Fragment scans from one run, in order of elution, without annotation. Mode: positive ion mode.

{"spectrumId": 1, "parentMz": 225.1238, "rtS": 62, "Mz": [84.0445,84.0807,86.0961,129.0646,144.0815,147.0918,156.0761,197.1296,207.1107,225.1261], "h": [40,10,73,21,73,11,11,100,15,83]}

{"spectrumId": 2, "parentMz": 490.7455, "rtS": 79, "Mz": [84.0805,110.0704,116.0708,129.1018,244.1294,245.1294,261.1243,360.6879,361.1889,361.6916], "h": [4,10,12,10,7,4,4,100,40,6]}

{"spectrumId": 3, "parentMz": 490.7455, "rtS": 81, "Mz": [110.0710,116.0701,129.1016,229.1552,244.1289,245.1305,341.1804,360.6877,361.1894,361.6901], "h": [5,12,5,4,5,4,4,100,40,9]}

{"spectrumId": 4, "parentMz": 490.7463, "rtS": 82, "Mz": [84.0803,110.0710,116.0705,129.1021,244.1305,245.1292,261.1228,360.6873,361.1891,361.6908], "h": [3,10,16,10,4,4,5,100,39,9]}

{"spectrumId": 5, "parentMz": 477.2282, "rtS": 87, "Mz": [144.0807,145.0847,151.0630,157.0965,168.0662,214.0536,217.0965,229.1551,230.1564,249.0906], "h": [100,9,11,10,8,16,64,78,12,33]}

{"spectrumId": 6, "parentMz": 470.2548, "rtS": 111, "Mz": [147.0757,151.0863,181.0971,181.1333,199.0898,209.1304,227.0856,229.0977,244.1287,245.1316], "h": [7,7,7,31,15,10,14,6,100,11]}

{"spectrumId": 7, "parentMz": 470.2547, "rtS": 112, "Mz": [147.0755,151.0859,153.1391,181.1328,199.0886,209.1297,227.0853,229.0991,244.1286,245.1321], "h": [11,8,8,39,9,14,11,8,100,12]}

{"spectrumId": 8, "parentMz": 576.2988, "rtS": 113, "Mz": [110.0702,120.0800,217.1204,245.1284,266.1235,314.1708,331.1610,419.7209,428.2131,576.2953], "h": [30,30,37,31,29,100,33,24,26,55]}

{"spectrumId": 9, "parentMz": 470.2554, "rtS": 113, "Mz": [130.0509,147.0756,153.1383,181.0973,181.1324,199.0896,209.1276,227.0861,244.1289,245.1324], "h": [5,11,5,5,37,9,10,11,100,11]}

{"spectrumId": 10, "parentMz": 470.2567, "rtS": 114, "Mz": [147.0758,151.0858,153.1395,181.0965,181.1333,199.0902,209.1273,227.0881,244.1287,245.1326], "h": [15,7,8,6,40,10,10,9,100,10]}

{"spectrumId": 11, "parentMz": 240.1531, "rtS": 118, "Mz": [86.0966,110.0706,116.0675,122.0711,166.0600,197.1300,217.1492,223.1530,235.1166,240.1548], "h": [100,55,14,13,48,11,24,13,17,12]}

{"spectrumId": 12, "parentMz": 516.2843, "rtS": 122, "Mz": [86.0960,87.1004,118.0852,129.1020,171.1120,175.1070,244.1284,288.1921,289.1942,329.1813], "h": [74,4,5,11,27,18,4,100,14,4]}

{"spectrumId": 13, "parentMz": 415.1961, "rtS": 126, "Mz": [86.0963,110.0707,119.0491,136.0753,137.0787,213.1254,227.1143,239.1040,244.1393,407.2023], "h": [13,8,8,100,10,15,29,8,15,12]}

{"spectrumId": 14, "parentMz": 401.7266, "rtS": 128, "Mz": [84.0802,129.1018,130.0497,136.0757,147.0756,227.1028,244.1295,245.1324,299.2075,396.2606], "h": [43,19,13,23,32,14,100,11,29,12]}

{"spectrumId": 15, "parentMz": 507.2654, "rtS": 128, "Mz": [84.0801,110.0708,129.1017,147.1124,244.1654,245.1693,248.1510,266.1614,377.1928,507.2652], "h": [8,41,13,5,29,4,4,11,5,100]}

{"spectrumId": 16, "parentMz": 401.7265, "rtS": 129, "Mz": [84.0805,129.1019,130.0494,136.0755,147.0765,227.1026,244.1293,245.1318,261.1243,299.2079], "h": [38,19,12,24,31,17,100,11,11,24]}

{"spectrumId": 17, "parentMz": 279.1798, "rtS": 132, "Mz": [84.0424,84.0782,86.0945,116.0675,117.0703,129.0989,208.1547,212.1333,230.1451,256.1585], "h": [6,27,22,100,6,47,6,6,29,10]}

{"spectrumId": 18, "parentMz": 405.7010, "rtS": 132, "Mz": [91.0514,119.0463,129.0990,136.0720,137.0753,147.0397,147.0732,181.0929,244.1231,391.1870], "h": [11,10,16,100,7,10,11,12,38,8]}

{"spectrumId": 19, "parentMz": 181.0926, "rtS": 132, "Mz": [84.0407,98.0596,111.0533,114.0518,125.0671,126.0710,153.0958,153.1211,159.9665,181.0927], "h": [1,1,1,1,17,1,3,1,1,100]}

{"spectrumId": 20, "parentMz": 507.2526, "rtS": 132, "Mz": [84.0783,110.0684,129.0989,181.0921,217.1171,229.0963,244.1594,266.1541,485.2270,507.2528], "h": [14,57,16,28,9,10,36,11,9,100]}

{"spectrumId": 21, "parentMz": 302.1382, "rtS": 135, "Mz": [84.0381,130.0403,136.0655,147.0653,169.1213,197.1143,227.0866,233.1116,244.1117,261.1049], "h": [65,69,80,23,38,100,42,38,76,30]}

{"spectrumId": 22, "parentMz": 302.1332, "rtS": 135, "Mz": [84.0365,86.0883,130.0380,136.0634,169.1183,197.1109,227.0838,233.1072,244.1064,261.0989], "h": [59,75,65,80,46,100,35,33,81,31]}

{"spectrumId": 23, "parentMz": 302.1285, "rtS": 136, "Mz": [84.0352,84.0721,86.0871,116.0576,130.0360,136.0614,183.0933,187.0870,197.1089,244.1019], "h": [26,22,100,23,34,29,29,23,39,33]}

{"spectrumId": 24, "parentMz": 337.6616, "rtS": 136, "Mz": [84.0714,86.0867,110.0597,116.0580,120.0674,129.0883,136.0609,181.1148,244.1404,299.1754], "h": [46,15,9,100,16,30,44,13,7,30]}

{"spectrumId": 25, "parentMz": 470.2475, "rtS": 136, "Mz": [86.0871,147.0603,169.1155,183.1291,211.1216,260.1316,302.1378,339.2015,357.1741,470.2472], "h": [28,24,13,22,29,14,20,14,42,100]}

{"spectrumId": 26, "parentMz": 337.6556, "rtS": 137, "Mz": [84.0702,116.0559,130.0340,136.0585,143.1003,147.0576,171.0922,233.0989,244.0994,261.0904], "h": [18,26,20,26,75,24,16,22,100,22]}

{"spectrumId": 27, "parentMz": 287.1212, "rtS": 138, "Mz": [112.0710,116.0543,120.0637,127.0692,142.0777,155.0601,169.0852,186.1092,197.0765,214.0999], "h": [20,100,16,17,35,8,16,24,7,68]}

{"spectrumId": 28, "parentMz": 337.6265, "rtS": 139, "Mz": [130.0291,136.0539,143.0951,147.0532,171.0863,227.0672,233.0923,244.0909,245.0938,261.0823], "h": [15,11,72,19,16,13,20,100,9,15]}

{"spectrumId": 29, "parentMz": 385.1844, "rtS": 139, "Mz": [86.0828,127.0665,155.0570,169.1073,215.1056,216.1087,268.1240,272.1184,273.1211,385.1849], "h": [10,19,15,4,100,9,5,35,4,10]}

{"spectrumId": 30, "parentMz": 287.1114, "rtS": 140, "Mz": [112.0671,116.0504,120.0597,127.0651,142.0732,169.0797,186.1027,197.0685,214.0932,215.0930], "h": [11,100,16,11,37,10,19,8,54,8]}

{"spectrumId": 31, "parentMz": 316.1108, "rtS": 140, "Mz": [84.0297,104.0345,120.0598,129.0798,130.0268,188.0621,200.1176,229.1146,240.0933,272.0887], "h": [27,27,26,31,19,27,18,35,16,100]}

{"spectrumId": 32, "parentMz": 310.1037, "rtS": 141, "Mz": [84.0635,104.0313,120.0561,129.0754,147.0825,217.0896,226.1090,244.1158,245.0945,286.1069], "h": [11,70,10,8,15,15,9,100,12,8]}

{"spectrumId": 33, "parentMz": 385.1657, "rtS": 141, "Mz": [86.0785,127.0600,155.0496,169.0989,215.0950,216.0976,268.1104,272.1046,273.1079,385.1657], "h": [8,14,12,4,100,8,5,34,3,10]}

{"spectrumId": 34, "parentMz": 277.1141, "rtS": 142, "Mz": [84.0270,86.0788,130.0230,147.0459,169.0992,183.1126,197.0875,211.1008,227.0551,244.0790], "h": [59,81,55,20,20,45,21,100,35,71]}

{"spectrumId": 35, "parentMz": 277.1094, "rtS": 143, "Mz": [84.0251,86.0774,130.0202,147.0432,169.0963,183.1076,197.0846,211.0978,227.0520,244.0741], "h": [62,83,74,23,25,39,16,100,29,63]}

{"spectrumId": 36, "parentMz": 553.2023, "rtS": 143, "Mz": [130.0191,136.0429,147.0410,183.1056,211.0941,244.0712,245.0558,310.1386,343.1153,553.2029], "h": [7,6,16,11,13,100,32,7,7,72]}

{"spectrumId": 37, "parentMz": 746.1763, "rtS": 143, "Mz": [129.0713,147.0777,167.0416,195.0297,217.0823,226.1015,244.1073,259.0137,682.1945,746.1766], "h": [4,7,11,7,22,5,27,10,8,100]}

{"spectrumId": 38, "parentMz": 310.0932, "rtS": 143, "Mz": [84.0604,104.0274,120.0515,129.0712,130.0549,147.0775,217.0832,244.1077,245.0720,245.1051], "h": [18,83,18,13,9,19,14,100,12,10]}

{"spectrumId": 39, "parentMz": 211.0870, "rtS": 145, "Mz": [86.0731,98.0334,114.0598,138.0901,154.0321,155.0373,155.1108,183.0985,195.0382,211.0869], "h": [13,3,3,5,12,2,4,8,4,100]}

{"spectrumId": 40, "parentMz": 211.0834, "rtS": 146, "Mz": [86.0712,98.0320,114.0579,138.0883,153.0237,154.0300,155.1100,183.0971,195.0376,211.0837], "h": [11,5,3,7,2,10,4,13,2,100]}

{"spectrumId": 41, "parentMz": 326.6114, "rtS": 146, "Mz": [86.0715,130.0121,147.0337,169.0849,185.1114,197.0716,213.0981,227.0374,244.0591,310.1233], "h": [38,16,22,24,40,17,18,16,100,15]}

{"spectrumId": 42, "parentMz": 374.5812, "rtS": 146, "Mz": [84.0205,84.0573,116.0360,120.0457,147.0712,167.0330,185.0379,217.0714,233.0286,244.0957], "h": [15,17,27,12,24,65,31,19,43,100]}

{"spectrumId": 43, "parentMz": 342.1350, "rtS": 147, "Mz": [86.0698,183.0929,211.0806,229.0851,230.0874,342.1332], "h": [16,14,11,100,10,21]}

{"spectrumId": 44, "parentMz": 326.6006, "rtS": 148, "Mz": [86.0685,130.0077,147.0294,169.0796,185.1051,197.0652,213.0913,227.0299,244.0513,310.1140], "h": [32,14,23,22,43,16,17,16,100,15]}

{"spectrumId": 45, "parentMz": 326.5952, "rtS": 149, "Mz": [86.0672,130.0061,147.0271,169.0764,185.1024,197.0628,213.0877,227.0273,244.0469,310.1074], "h": [38,18,24,22,46,17,14,18,100,16]}

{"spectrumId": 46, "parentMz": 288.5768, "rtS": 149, "Mz": [86.0658,110.0320,111.0345,116.0292,117.0320,178.0707,223.0766,224.0794,251.0616,252.0633], "h": [28,100,5,88,6,20,47,5,56,6]}

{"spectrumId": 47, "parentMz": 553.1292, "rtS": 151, "Mz": [183.0807,211.0663,212.0244,229.0706,230.0286,309.0296,325.0665,343.0702,440.0882,553.1299], "h": [10,11,19,43,12,10,23,10,19,100]}

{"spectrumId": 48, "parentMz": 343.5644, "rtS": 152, "Mz": [112.0415,127.0353,142.0403,156.0320,169.0398,186.0598,214.0435,229.0625,230.0643,311.0572], "h": [16,10,34,19,19,14,35,100,9,11]}

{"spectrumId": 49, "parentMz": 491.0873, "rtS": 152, "Mz": [120.0323,136.0204,217.0457,229.0624,230.0652,235.0499,245.0299,246.0319,263.0325,344.0429], "h": [5,24,3,100,11,10,20,4,6,6]}

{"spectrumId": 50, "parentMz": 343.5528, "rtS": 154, "Mz": [86.0580,112.0374,120.0289,127.0300,142.0355,156.0278,169.0342,186.0541,214.0371,229.0553], "h": [15,19,13,12,39,16,27,20,45,100]}

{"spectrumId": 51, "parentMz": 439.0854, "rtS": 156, "Mz": [86.0559,116.0158,183.0631,211.0451,212.0472,229.0473,324.0760,325.0779,326.0547,439.0857], "h": [31,18,44,100,10,33,56,9,33,67]}

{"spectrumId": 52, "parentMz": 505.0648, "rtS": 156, "Mz": [86.0557,136.0114,229.0472,230.0065,230.0500,249.0434,277.0250], "h": [6,20,100,3,12,11,4]}

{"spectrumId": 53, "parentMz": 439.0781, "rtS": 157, "Mz": [86.0543,116.0139,183.0603,211.0417,212.0434,229.0433,324.0703,325.0734,326.0491,439.0787], "h": [40,20,47,100,10,34,60,11,35,76]}

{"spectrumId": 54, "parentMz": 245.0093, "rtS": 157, "Mz": [98.0122,103.0044,120.0221,121.0253,152.9913,153.9987,155.0009,172.0279,217.0283,245.0091], "h": [11,2,55,4,4,41,3,6,9,100]}

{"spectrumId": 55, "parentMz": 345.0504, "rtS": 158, "Mz": [86.0538,110.0167,116.0131,165.9790,178.0462,223.0457,229.0423,230.0444,251.0262,252.0285], "h": [27,100,42,9,31,53,75,7,86,11]}

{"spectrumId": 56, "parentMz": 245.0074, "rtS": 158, "Mz": [98.0114,120.0213,121.0230,152.9908,153.9986,154.9988,172.0266,200.0078,217.0276,245.0076], "h": [13,47,7,8,31,3,3,2,5,100]}

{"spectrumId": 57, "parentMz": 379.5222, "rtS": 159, "Mz": [102.0047,118.0282,120.0215,143.0479,171.0285,217.0278,226.9916,245.0084,268.0340,344.0125], "h": [47,100,38,68,51,77,57,72,52,71]}

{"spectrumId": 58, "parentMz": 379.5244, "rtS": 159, "Mz": [102.0054,118.0292,120.0221,143.0481,171.0302,217.0288,226.9938,245.0100,268.0359,344.0164], "h": [50,100,36,60,44,94,54,73,53,69]}

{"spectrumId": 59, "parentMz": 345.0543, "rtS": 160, "Mz": [86.0545,110.0178,116.0138,165.9810,178.0474,223.0475,229.0442,234.0107,251.0294,252.0302], "h": [30,100,48,11,36,53,59,11,73,11]}

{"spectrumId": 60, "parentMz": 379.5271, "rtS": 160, "Mz": [102.0060,118.0296,120.0230,143.0494,171.0319,217.0306,226.9946,245.0106,268.0381,344.0178], "h": [58,100,38,56,37,77,58,84,54,69]}

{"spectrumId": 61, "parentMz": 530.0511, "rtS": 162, "Mz": [120.0249,127.0275,155.0094,229.0484,230.0512,284.0058,302.0098,376.0492,399.0174,530.0511], "h": [7,24,23,100,12,3,10,7,4,15]}

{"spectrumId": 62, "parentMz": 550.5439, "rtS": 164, "Mz": [136.0136,155.0116,183.0658,212.9908,217.0353,230.0096,231.0115,235.0382,337.0715,365.0535], "h": [30,20,12,11,14,100,12,17,13,18]}

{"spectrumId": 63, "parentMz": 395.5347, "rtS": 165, "Mz": [86.0576,120.0280,136.0145,145.0101,155.0126,216.9980,217.0357,229.0516,233.0253,245.0218], "h": [31,51,100,33,26,37,48,67,34,29]}

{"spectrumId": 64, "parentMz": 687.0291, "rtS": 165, "Mz": [86.0578,215.0415,216.9859,217.9946,229.0528,230.0107,331.0309,440.0568,684.0676,685.0612], "h": [10,9,12,13,76,16,11,10,19,100]}

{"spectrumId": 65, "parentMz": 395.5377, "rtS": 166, "Mz": [86.0586,116.0192,136.0158,145.0113,217.0016,217.0390,228.9978,229.0551,245.0213,261.0107], "h": [67,39,100,43,37,42,46,78,56,42]}

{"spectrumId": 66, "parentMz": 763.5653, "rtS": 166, "Mz": [136.0162,147.0109,155.0126,183.0693,217.0406,229.0550,244.0231,245.0236,337.0749,656.0405], "h": [10,15,15,17,16,8,100,20,10,13]}

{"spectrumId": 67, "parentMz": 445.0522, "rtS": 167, "Mz": [136.0169,155.0147,217.0403,229.0560,235.0432,245.0228,263.0257,286.0540,383.0645,399.0299], "h": [100,18,27,54,59,19,18,12,50,29]}

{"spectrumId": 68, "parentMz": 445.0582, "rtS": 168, "Mz": [120.0302,136.0185,155.0166,217.0430,229.0593,235.0454,245.0251,263.0300,383.0682,399.0346], "h": [14,100,19,22,53,55,19,12,49,25]}

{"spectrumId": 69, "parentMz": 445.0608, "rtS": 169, "Mz": [136.0192,155.0172,217.0443,229.0598,235.0470,245.0272,263.0319,286.0571,383.0705,399.0375], "h": [100,19,27,61,53,18,14,15,53,30]}

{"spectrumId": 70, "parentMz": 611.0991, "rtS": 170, "Mz": [86.0612,120.0319,169.0652,197.0482,245.0142,246.0177,296.0770,342.0408,395.1060,583.0870], "h": [13,12,24,25,100,12,16,9,11,14]}

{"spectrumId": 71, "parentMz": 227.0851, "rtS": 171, "Mz": [86.0614,87.0644,98.0593,114.0434,154.0982,171.0458,182.0798,183.0837,199.1032,227.0851], "h": [56,5,4,13,12,4,18,4,14,100]}

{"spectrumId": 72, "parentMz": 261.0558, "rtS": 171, "Mz": [86.0610,91.0171,114.0458,120.0325,170.0350,188.0678,216.0522,217.0428,233.0721,261.0548], "h": [22,5,9,100,4,12,12,4,19,83]}

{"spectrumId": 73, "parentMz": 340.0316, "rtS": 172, "Mz": [116.0243,167.9877,185.0349,195.0169,212.0358,213.0351,234.0318,235.0317,325.0766,340.0314], "h": [35,18,19,16,64,11,99,10,16,100]}

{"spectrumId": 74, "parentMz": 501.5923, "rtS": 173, "Mz": [86.0629,120.0331,136.0226,155.0215,185.0933,213.0776,217.0496,229.0654,245.0345,383.0805], "h": [47,26,66,23,53,45,31,100,23,47]}

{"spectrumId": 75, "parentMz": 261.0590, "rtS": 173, "Mz": [86.0630,112.9884,114.0489,120.0324,121.0359,132.0282,188.0774,216.0547,233.0765,261.0579], "h": [22,7,9,100,13,6,23,10,30,90]}

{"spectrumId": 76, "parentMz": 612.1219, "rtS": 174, "Mz": [120.0352,171.0839,174.0003,199.0689,227.0162,245.0212,259.0577,287.0425,344.0487,583.1022], "h": [18,26,100,39,15,33,31,55,44,19]}

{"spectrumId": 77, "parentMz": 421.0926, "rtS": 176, "Mz": [151.0683,152.0716,179.0531,207.0380,208.0391,215.0615,216.0642], "h": [74,5,16,100,12,64,5]}

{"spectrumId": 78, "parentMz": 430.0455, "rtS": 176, "Mz": [86.0651,173.9950,180.0419,201.9786,229.0719,230.0737,298.9990,299.9973,327.0533,430.0394], "h": [6,27,6,7,100,16,20,6,8,6]}

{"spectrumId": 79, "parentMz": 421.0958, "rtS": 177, "Mz": [137.0245,151.0690,152.0726,169.0780,179.0538,207.0395,208.0420,215.0645,216.0663], "h": [5,79,5,3,13,100,7,69,11]}

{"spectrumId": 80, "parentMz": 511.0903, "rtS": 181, "Mz": [130.0233,131.0265,227.0451,228.0481,229.0809,255.0311,256.0351,283.0171,284.0206,380.0412], "h": [29,3,48,7,20,100,15,43,7,6]}

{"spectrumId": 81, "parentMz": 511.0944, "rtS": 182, "Mz": [130.0238,227.0464,228.0480,229.0824,230.0866,255.0323,256.0351,283.0190,284.0201,380.0439], "h": [24,50,5,24,5,100,13,47,7,7]}

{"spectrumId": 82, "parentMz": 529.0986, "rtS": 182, "Mz": [130.0240,158.0090,227.0459,228.0475,229.0828,255.0322,256.0351,283.0183,284.0227,380.0429], "h": [51,5,100,15,35,96,16,56,11,14]}

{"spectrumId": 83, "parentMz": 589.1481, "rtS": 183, "Mz": [151.0011,162.9979,184.0172,219.0412,229.0822,236.0651,264.0509,319.0422,326.1058,327.1082], "h": [31,11,24,20,25,36,22,12,100,20]}

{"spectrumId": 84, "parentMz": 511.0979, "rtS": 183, "Mz": [130.0242,227.0479,228.0512,229.0838,245.0426,255.0327,256.0381,283.0188,284.0217,380.0440], "h": [65,88,14,21,13,100,16,52,15,9]}

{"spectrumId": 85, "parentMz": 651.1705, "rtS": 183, "Mz": [86.0699,130.0094,147.0302,227.0331,229.0848,244.0542,245.0536,309.0864,408.1221,440.1177], "h": [4,4,12,4,4,100,11,14,4,6]}

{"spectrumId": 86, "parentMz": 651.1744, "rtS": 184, "Mz": [130.0104,147.0298,197.0687,215.0732,229.0841,230.0431,244.0554,245.0589,309.0881,440.1154], "h": [4,10,4,5,7,5,100,12,14,5]}

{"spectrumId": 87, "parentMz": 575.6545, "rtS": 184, "Mz": [116.0349,120.0438,197.1022,217.0709,225.0926,227.0339,229.0845,247.0713,344.0765,455.1299], "h": [61,51,50,44,46,54,45,59,100,41]}

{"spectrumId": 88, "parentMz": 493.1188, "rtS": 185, "Mz": [194.0596,195.0633,223.0784,229.0877,269.0722,279.0508,348.0888,376.0759,447.1268,493.1193], "h": [100,10,44,10,11,49,17,21,11,10]}

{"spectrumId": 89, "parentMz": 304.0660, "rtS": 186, "Mz": [86.0723,132.0429,171.0147,188.0841,192.0465,230.0150,231.0122,234.0810,286.0616,304.0675], "h": [11,11,24,21,11,100,12,17,86,37]}

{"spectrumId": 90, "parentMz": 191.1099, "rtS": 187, "Mz": [77.0368,81.0486,95.0485,97.0746,99.0527,100.0519,115.0784,116.0781,173.0956,191.1062], "h": [9,6,6,12,7,6,100,7,6,12]}

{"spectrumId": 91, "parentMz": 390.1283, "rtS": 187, "Mz": [120.0466,132.0430,188.0895,189.0916,231.0834,245.0954,273.0816,277.0757,278.0800,390.1296], "h": [23,54,91,15,9,20,32,100,12,60]}

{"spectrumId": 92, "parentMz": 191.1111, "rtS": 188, "Mz": [77.0380,115.0499,115.0807,115.1088,116.0877,130.0309,168.9844,173.0974,174.1144,183.0029], "h": [35,9,100,10,12,9,8,12,10,8]}

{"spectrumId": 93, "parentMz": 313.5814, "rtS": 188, "Mz": [86.0721,116.0379,160.0054,178.0114,179.0139,205.9992,273.0587,274.0605,301.0457,302.0494], "h": [14,73,13,70,9,49,100,10,55,8]}

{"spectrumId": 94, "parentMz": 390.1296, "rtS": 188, "Mz": [118.0339,120.0473,130.0290,132.0443,188.0911,245.0975,273.0844,277.0769,278.0790,390.1288], "h": [10,21,13,37,100,26,33,78,12,58]}

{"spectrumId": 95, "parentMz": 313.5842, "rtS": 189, "Mz": [86.0721,116.0389,160.0063,178.0126,187.9945,206.0009,273.0605,274.0640,301.0470,302.0510], "h": [23,72,12,81,13,53,100,11,49,8]}

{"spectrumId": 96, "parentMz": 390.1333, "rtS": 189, "Mz": [120.0462,130.0279,132.0453,133.0478,188.0921,189.0992,231.0891,273.0848,277.0811,390.1329], "h": [32,15,40,14,91,24,21,42,100,77]}

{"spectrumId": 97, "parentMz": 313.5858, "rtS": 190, "Mz": [86.0732,116.0387,160.0084,178.0137,187.9947,206.0020,207.0050,273.0625,274.0630,301.0493], "h": [19,74,15,87,12,56,8,100,12,71]}

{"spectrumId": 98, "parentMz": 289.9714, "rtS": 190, "Mz": [86.0736,110.0412,116.0396,209.9973,215.9545,226.9582,243.9767,244.9818,251.0840,289.9703], "h": [6,15,9,12,24,9,60,15,13,100]}

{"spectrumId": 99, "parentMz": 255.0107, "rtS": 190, "Mz": [154.0251,181.0291,182.0179,182.0286,209.0171,227.0230,228.0254,237.0055,238.0053,255.0105], "h": [13,36,4,5,16,61,7,13,2,100]}

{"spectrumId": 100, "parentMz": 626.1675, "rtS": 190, "Mz": [178.0145,183.1022,206.0028,211.0897,273.0645,274.0659,301.0516,326.1228,327.1252,398.0793], "h": [56,40,51,52,100,18,48,72,15,66]}

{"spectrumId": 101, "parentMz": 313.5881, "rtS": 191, "Mz": [86.0745,116.0398,160.0087,178.0146,186.0529,206.0033,273.0648,274.0634,301.0540,302.0569], "h": [32,76,11,100,14,46,74,17,74,12]}

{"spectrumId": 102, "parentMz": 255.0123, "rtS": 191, "Mz": [154.0245,155.0213,168.0043,181.0306,182.0286,209.0188,227.0250,228.0265,237.0084,255.0119], "h": [10,3,2,29,2,7,66,13,11,100]}

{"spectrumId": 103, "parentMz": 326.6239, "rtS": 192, "Mz": [86.0734,116.0434,147.0390,154.0467,178.0379,185.1192,186.1236,213.1049,222.0374,244.0705], "h": [46,81,54,19,19,100,27,28,19,75]}

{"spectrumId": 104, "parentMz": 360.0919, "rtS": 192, "Mz": [103.0126,156.0434,168.0397,258.0865,270.0822,282.0789,300.0859,314.0961,342.0858,360.0926], "h": [41,22,27,26,66,52,100,28,22,100]}

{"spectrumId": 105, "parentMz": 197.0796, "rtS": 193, "Mz": [84.0597,84.9783,98.0365,100.0525,111.0305,153.0259,153.1043,169.0911,182.0338,197.0803], "h": [5,5,7,9,5,4,7,11,12,100]}

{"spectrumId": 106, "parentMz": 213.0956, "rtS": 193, "Mz": [86.0747,137.1007,138.0930,161.0986,170.0330,170.9906,175.9875,184.0755,211.0537,213.0954], "h": [6,3,3,2,3,2,2,3,2,100]}

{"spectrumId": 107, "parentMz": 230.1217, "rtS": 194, "Mz": [86.0759,99.0580,100.0601,132.0712,133.0721,181.0558,183.0636,184.1277,230.1223], "h": [57,13,3,100,7,11,3,13,6]}

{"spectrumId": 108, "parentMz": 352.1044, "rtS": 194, "Mz": [84.0257,123.0261,137.0751,179.0767,180.0780,194.0728,235.0538,236.0592,279.1420,352.1040], "h": [5,14,3,67,7,5,100,7,4,43]}

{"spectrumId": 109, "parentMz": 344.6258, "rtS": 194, "Mz": [84.0245,86.0779,193.1281,209.0985,221.1152,222.1144,227.0475,229.1006,232.0563,249.1012], "h": [18,19,18,14,26,19,18,21,14,100]}

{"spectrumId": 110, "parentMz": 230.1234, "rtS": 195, "Mz": [83.0295,86.0772,99.0578,100.0616,132.0715,169.0645,172.0506,181.0557,208.0321,212.1142], "h": [5,49,22,5,100,8,6,35,5,9]}

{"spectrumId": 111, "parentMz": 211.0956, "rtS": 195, "Mz": [86.0765,99.0422,114.0624,138.0955,154.0392,155.1190,170.9809,183.1097,184.1147,211.0954], "h": [15,3,5,11,6,6,3,5,4,100]}

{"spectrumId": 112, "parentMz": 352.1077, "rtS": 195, "Mz": [86.0773,116.0419,123.0279,129.0374,150.0518,179.0783,194.0750,235.0557,236.0584,352.1076], "h": [7,11,9,5,5,52,11,100,9,48]}

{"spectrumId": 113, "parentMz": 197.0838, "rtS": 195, "Mz": [98.0375,115.0268,117.9097,124.0841,130.0384,137.0356,154.0365,169.1020,175.0354,197.0846], "h": [6,5,4,10,4,4,12,5,4,100]}

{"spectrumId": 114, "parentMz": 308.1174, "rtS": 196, "Mz": [119.0234,123.0175,127.0823,136.0463,137.0488,147.0134,165.0189,182.0411,183.0427,306.1512], "h": [5,16,8,70,10,7,51,100,6,9]}

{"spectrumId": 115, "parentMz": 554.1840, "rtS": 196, "Mz": [86.0777,101.0492,120.0550,154.0876,217.0899,229.1061,245.0604,281.1239,326.1399,360.1142], "h": [26,21,29,32,16,18,100,23,18,22]}

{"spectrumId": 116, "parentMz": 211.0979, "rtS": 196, "Mz": [86.0773,98.0378,114.0651,129.0808,147.0832,178.0156,180.0620,185.1214,197.0505,211.0977], "h": [12,17,11,3,4,3,3,3,3,100]}

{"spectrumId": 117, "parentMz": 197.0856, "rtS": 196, "Mz": [98.0371,99.0328,123.0623,123.0921,124.0840,136.9204,142.1114,154.0410,169.0936,197.0848], "h": [6,5,4,5,14,5,6,14,10,100]}

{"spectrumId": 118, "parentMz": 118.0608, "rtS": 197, "Mz": [106.0016,118.0600], "h": [6,100]}

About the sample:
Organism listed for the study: Escherichia coli
Acquired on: maXis 4G
Preparation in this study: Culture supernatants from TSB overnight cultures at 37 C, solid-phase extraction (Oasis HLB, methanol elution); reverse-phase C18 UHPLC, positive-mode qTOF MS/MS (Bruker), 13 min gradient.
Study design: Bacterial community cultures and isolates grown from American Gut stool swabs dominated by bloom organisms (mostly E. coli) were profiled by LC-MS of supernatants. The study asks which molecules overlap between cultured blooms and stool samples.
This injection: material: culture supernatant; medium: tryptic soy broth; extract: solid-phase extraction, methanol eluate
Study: AMG Bloom Attack
